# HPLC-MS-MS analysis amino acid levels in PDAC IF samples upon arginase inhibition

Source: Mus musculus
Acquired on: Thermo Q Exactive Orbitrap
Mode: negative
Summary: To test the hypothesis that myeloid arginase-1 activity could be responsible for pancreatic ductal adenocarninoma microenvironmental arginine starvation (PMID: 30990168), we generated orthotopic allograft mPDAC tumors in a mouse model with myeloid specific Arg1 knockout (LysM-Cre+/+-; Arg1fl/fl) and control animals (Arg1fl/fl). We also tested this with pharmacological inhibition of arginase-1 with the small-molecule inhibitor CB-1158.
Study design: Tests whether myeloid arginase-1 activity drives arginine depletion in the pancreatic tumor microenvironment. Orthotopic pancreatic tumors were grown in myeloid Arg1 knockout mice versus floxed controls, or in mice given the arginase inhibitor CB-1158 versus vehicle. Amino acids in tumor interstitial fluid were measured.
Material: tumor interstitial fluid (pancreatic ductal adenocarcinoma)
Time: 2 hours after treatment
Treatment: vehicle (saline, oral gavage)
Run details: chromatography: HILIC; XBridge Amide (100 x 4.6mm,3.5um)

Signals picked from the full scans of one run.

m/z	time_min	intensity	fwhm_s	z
177.0923	5.31	9.0e4	6	-
142.9987	5.31	8.5e4	6	-
62.0213	5.31	8.3e4	183	-
197.1184	5.31	7.7e4	7	-
233.1182	5.31	7.5e4	7	-
170.0461	5.31	7.1e4	8	-
281.1762	5.31	6.6e4	6	-
126.0562	5.31	5.8e4	13	-
339.2544	5.31	5.6e4	7	-
155.0716	5.31	5.1e4	10	-
153.0559	5.31	5.1e4	6	-
154.0259	5.31	4.9e4	6	-
341.2704	5.31	4.7e4	6	-
146.0249	5.31	4.4e4	116	-
355.2241	5.33	3.5e5	10	1
178.0511	5.33	3.4e5	7	-
173.1184	5.33	2.0e5	10	-
209.0821	5.33	1.9e5	6	-
134.0612	5.33	1.5e5	7	-
226.1450	5.33	1.4e5	7	-
329.2339	5.33	1.2e5	6	-
186.0522	5.33	1.2e5	7	-
467.2031	5.33	1.1e5	7	-
315.1969	5.33	1.1e5	6	-
183.0161	5.33	9.3e4	6	-
140.0103	5.33	7.1e4	6	-
255.1604	5.33	6.2e4	16	-
239.1291	5.33	5.0e4	10	-
96.0092	5.33	4.5e4	111	-
389.2105	5.33	4.2e4	9	-
387.1946	5.36	7.0e5	7	1
115.0765	5.36	6.7e5	14	1
232.0617	5.36	1.3e5	13	-
197.0932	5.36	4.4e4	24	-
487.2373	5.38	1.6e5	6	-
80.9655	5.38	1.1e5	10	-
308.0085	5.38	6.4e4	7	-
154.0371	5.38	5.3e4	7	-
156.0456	5.38	4.8e4	7	-
429.3337	5.38	3.5e4	6	-
401.3109	5.38	3.0e4	8	-
255.2471	5.38	2.3e4	39	-
79.9575	5.41	2.7e5	7	-
136.0118	5.41	1.7e5	7	-
268.1666	5.41	1.5e5	10	-
327.0392	5.41	9.1e4	10	-
181.0619	5.41	6.3e4	7	-
153.8687	5.41	6.1e4	7	-
232.9893	5.41	5.5e4	7	-
164.9865	5.41	4.4e4	7	-
113.0609	5.41	4.3e4	23	-
214.1451	5.41	3.8e4	6	-
155.8659	5.41	3.7e4	6	-
179.0716	5.41	2.4e4	7	-
361.1806	5.43	8.6e5	7	1
225.1610	5.43	5.5e5	8	1
393.2781	5.43	4.7e5	10	-
121.0409	5.43	2.3e5	10	-
288.1565	5.43	1.9e5	8	-
271.1663	5.43	1.8e5	8	-
498.2896	5.43	1.2e5	8	-
195.8110	5.43	7.6e4	6	-
160.9354	5.43	6.1e4	23	-
367.0375	5.43	4.8e4	7	-
147.0123	5.43	4.3e4	7	-
165.0229	5.43	3.9e4	13	-
417.3518	5.43	3.0e4	34	-
150.0562	5.43	2.7e4	10	-
417.2937	5.43	2.7e4	40	-
135.9452	5.43	2.5e4	24	-
254.9818	5.45	5.3e5	13	1
359.1902	5.45	2.8e5	11	1
91.0303	5.45	2.8e5	85	-
237.0980	5.45	6.3e4	10	-
365.2469	5.45	5.3e4	8	-
117.0711	5.45	4.3e4	8	-
114.9359	5.45	4.3e4	6	-
222.1136	5.45	4.2e4	8	-
325.1848	5.45	4.1e4	47	-
127.1131	5.45	3.5e4	8	-
155.0716	5.45	2.0e4	9	-
341.2087	5.48	5.6e5	9	1
474.2647	5.48	1.5e5	14	-
240.1010	5.48	1.2e5	10	-
257.1759	5.48	1.1e5	29	-
183.0665	5.48	1.0e5	13	-
204.1242	5.48	9.7e4	11	-
220.0953	5.48	3.4e4	6	-
232.9248	5.48	2.9e4	9	-
171.8745	5.48	2.8e4	25	-
96.9697	5.48	2.8e4	23	-
143.0544	5.48	2.5e4	14	-
119.0394	5.48	2.3e4	21	-
172.0618	5.50	3.0e4	16	-
197.0431	5.52	1.3e5	13	-
213.0172	5.52	9.9e4	13	-
115.0360	5.52	7.8e4	13	-
210.9317	5.52	7.6e4	20	-
307.0688	5.52	6.3e4	14	-
115.0437	5.52	4.5e4	16	-
159.9394	5.52	4.4e4	24	-
194.9060	5.52	4.1e4	13	-
172.9991	5.52	3.9e4	9	-
393.2287	5.52	3.3e4	9	-
120.0568	5.52	3.1e4	17	-
115.0735	5.52	2.4e4	7	-
99.0199	5.52	2.3e4	14	-
175.0249	5.52	2.2e4	9	-
120.0316	5.52	1.8e4	10	-
108.9020	5.55	1.1e5	19	-
110.8990	5.55	8.8e4	19	-
387.3232	5.55	5.9e4	10	-
87.0454	5.55	4.9e4	42	-
375.1853	5.55	4.2e4	20	-
125.0305	5.55	4.0e4	7	-
188.9728	5.55	4.0e4	9	-
192.9909	5.55	4.0e4	13	-
321.1013	5.55	3.9e4	14	-
323.0778	5.55	3.4e4	7	-
124.9988	5.55	3.2e4	13	-
277.2174	5.55	2.9e4	42	-
237.0082	5.55	2.5e4	23	-
130.0663	5.57	4.1e4	9	-
358.2240	5.57	3.5e4	6	-
207.0388	5.57	3.0e4	10	-
109.0408	5.60	9.1e4	41	-
268.0228	5.60	2.5e4	17	-
136.9915	5.62	4.0e5	17	-
309.0618	5.62	2.8e5	10	1
398.2667	5.62	2.4e5	12	1
208.9348	5.62	2.3e5	17	-
278.1530	5.62	2.0e5	12	1
454.2928	5.62	1.7e5	12	1
401.2413	5.62	1.2e5	13	1
116.0517	5.62	9.8e4	25	-
117.9969	5.62	9.4e4	13	-
217.0483	5.62	8.3e4	12	-
156.9977	5.62	8.3e4	46	-
401.3015	5.62	7.9e4	10	-
208.9775	5.62	6.3e4	17	-
416.1934	5.62	5.7e4	10	-
225.1860	5.62	4.2e4	34	-
383.0028	5.62	4.0e4	19	-
253.0753	5.62	3.5e4	14	-
209.9344	5.62	2.6e4	12	-
66.0116	5.62	2.5e4	6	-
145.0871	5.65	2.3e5	26	-
391.2859	5.65	1.6e5	12	1
451.3071	5.65	8.0e4	22	1
356.1040	5.65	6.8e4	12	-
332.0594	5.65	6.6e4	9	-
420.1694	5.65	6.5e4	12	-
250.9818	5.65	4.3e4	16	-
89.0276	5.65	3.1e4	22	-
135.0497	5.67	3.9e4	15	-
122.0725	5.67	2.6e4	37	-
319.1041	5.67	2.6e4	16	-
464.3153	5.69	3.1e5	10	1
347.0260	5.69	1.2e5	17	-
115.0038	5.69	9.1e4	19	-
418.1718	5.69	7.7e4	10	-
335.0906	5.69	6.7e4	22	-
329.1906	5.69	5.5e4	10	-
129.0305	5.69	3.7e4	13	-
211.0012	5.69	3.6e4	16	-
209.1183	5.69	3.5e4	13	-
254.2209	5.69	3.4e4	37	-
208.9993	5.69	2.5e4	9	-
209.0673	5.69	2.1e4	12	-
465.2864	5.72	2.6e5	12	1
219.0147	5.72	2.2e5	35	-
197.0317	5.72	1.2e5	27	-
125.9002	5.72	9.2e4	29	-
175.0977	5.72	8.6e4	22	-
405.2056	5.72	7.7e4	23	-
208.9943	5.72	6.1e4	29	-
210.9906	5.72	5.6e4	23	-
287.0022	5.72	5.0e4	23	-
391.9780	5.72	4.9e4	32	-
405.2656	5.72	4.5e4	13	-
441.2416	5.72	3.6e4	9	-
185.0458	5.72	2.7e4	12	-
146.0460	5.72	2.2e4	19	-
215.0929	5.72	2.2e4	10	-
311.2230	5.74	5.1e5	12	1
462.2994	5.74	3.2e5	9	1
333.1195	5.74	2.6e5	10	1
419.2210	5.74	1.5e5	10	1
329.2337	5.74	9.3e4	14	-
259.0226	5.74	7.7e4	29	-
235.9970	5.74	3.6e4	25	-
223.1705	5.74	3.4e4	16	-
407.2025	5.74	3.2e4	19	-
299.1137	5.74	2.8e4	20	-
146.9856	5.74	2.4e4	7	-
197.0224	5.77	2.8e5	12	-
186.0562	5.77	1.0e5	12	-
220.0384	5.77	4.1e4	22	-
192.0232	5.77	3.9e4	23	-
147.0452	5.77	3.6e4	13	-
